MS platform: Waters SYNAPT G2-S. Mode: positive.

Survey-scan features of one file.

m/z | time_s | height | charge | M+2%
179.140 | 667 | 2.1e2 | - | -
383.267 | 667 | 1.4e2 | - | -
281.173 | 667 | 3.3e2 | - | -
127.973 | 667 | 2.6e2 | - | -
163.092 | 667 | 2.2e2 | - | -
219.172 | 667 | 1.9e2 | - | -
153.086 | 667 | 1.5e2 | - | -
230.246 | 667 | 1.2e2 | - | -
213.886 | 669 | 3.4e2 | - | -
113.053 | 669 | 3.1e2 | - | -
223.110 | 669 | 2.9e2 | - | -
250.176 | 669 | 2.5e2 | - | -
271.168 | 672 | 4.2e2 | - | -
375.221 | 672 | 3.6e2 | - | -
783.352 | 672 | 3.2e2 | - | -
295.228 | 672 | 2.5e2 | - | -
265.252 | 672 | 2.3e2 | - | -
267.192 | 672 | 1.6e2 | - | -
297.239 | 672 | 1.6e2 | - | -
221.188 | 672 | 1.3e2 | - | -
467.217 | 672 | 1.1e2 | - | -
98.978 | 673 | 3.9e2 | - | -
161.091 | 673 | 1.9e2 | - | -
175.130 | 673 | 1.7e2 | - | -
174.124 | 673 | 1.7e2 | - | -
131.924 | 673 | 1.6e2 | - | -
301.073 | 673 | 1.5e2 | - | -
172.167 | 673 | 1.2e2 | - | -
193.155 | 675 | 2.3e2 | - | -
291.194 | 675 | 2.1e2 | - | -
282.280 | 675 | 1.8e2 | - | -
489.221 | 675 | 1.6e2 | - | -
163.143 | 676 | 2.8e2 | - | -
213.143 | 676 | 2.1e2 | - | -
117.063 | 676 | 2.0e2 | - | -
195.171 | 676 | 1.6e2 | - | -
197.126 | 678 | 2.6e2 | - | -
381.184 | 678 | 2.6e2 | - | -
367.252 | 678 | 2.5e2 | - | -
138.975 | 678 | 1.6e2 | - | -
191.101 | 678 | 1.5e2 | - | -
214.250 | 679 | 3.8e2 | - | -
233.075 | 679 | 3.0e2 | - | -
181.119 | 679 | 2.8e2 | - | -
137.036 | 680 | 4.3e2 | - | -
1069.424 | 680 | 4.0e2 | - | -
163.035 | 680 | 3.6e2 | - | -
183.109 | 680 | 3.2e2 | - | -
126.954 | 680 | 3.0e2 | - | -
146.975 | 680 | 3.0e2 | - | -
323.187 | 680 | 2.9e2 | - | -
194.114 | 680 | 2.9e2 | - | -
398.167 | 680 | 2.0e2 | - | -
309.209 | 680 | 1.8e2 | - | -
107.078 | 680 | 1.6e2 | - | -
134.064 | 680 | 1.6e2 | - | -
137.959 | 681 | 3.1e2 | - | -
277.216 | 681 | 3.1e2 | - | -
653.323 | 681 | 2.5e2 | - | -
148.082 | 681 | 2.5e2 | - | -
125.959 | 681 | 2.3e2 | - | -
881.405 | 681 | 2.3e2 | - | -
385.354 | 681 | 1.5e2 | - | -
145.096 | 681 | 1.3e2 | - | -
270.103 | 684 | 4.6e2 | - | -
436.355 | 684 | 4.4e2 | - | -
133.096 | 684 | 2.2e2 | - | -
373.192 | 684 | 2.0e2 | - | -
83.079 | 684 | 1.8e2 | - | -
228.267 | 685 | 3.9e2 | - | -
337.242 | 685 | 3.1e2 | - | -
295.188 | 685 | 3.1e2 | - | -
460.205 | 685 | 2.8e2 | - | -
281.101 | 685 | 2.4e2 | - | -
88.995 | 685 | 2.2e2 | - | -
330.083 | 685 | 2.1e2 | - | -
818.388 | 685 | 1.8e2 | - | -
211.145 | 685 | 1.6e2 | - | -
307.136 | 685 | 1.6e2 | - | -
498.377 | 686 | 3.4e2 | - | -
199.179 | 686 | 2.1e2 | - | -
165.110 | 686 | 2.0e2 | - | -
507.237 | 686 | 1.5e2 | - | -
271.082 | 686 | 4.5e2 | - | -
563.245 | 686 | 4.1e2 | - | -
223.169 | 686 | 2.5e2 | - | -
356.304 | 686 | 1.8e2 | - | -
247.168 | 686 | 1.6e2 | - | -
225.089 | 686 | 1.4e2 | - | -
271.101 | 686 | 1.4e2 | - | -
324.199 | 688 | 3.4e2 | - | -
199.166 | 688 | 3.1e2 | - | -
191.175 | 688 | 2.9e2 | - | -
167.125 | 688 | 2.2e2 | - | -
509.250 | 688 | 2.1e2 | - | -
248.861 | 688 | 2.0e2 | - | -
171.097 | 688 | 1.4e2 | - | -
121.096 | 689 | 2.9e2 | - | -
752.623 | 689 | 2.6e2 | - | -
179.030 | 689 | 2.5e2 | - | -
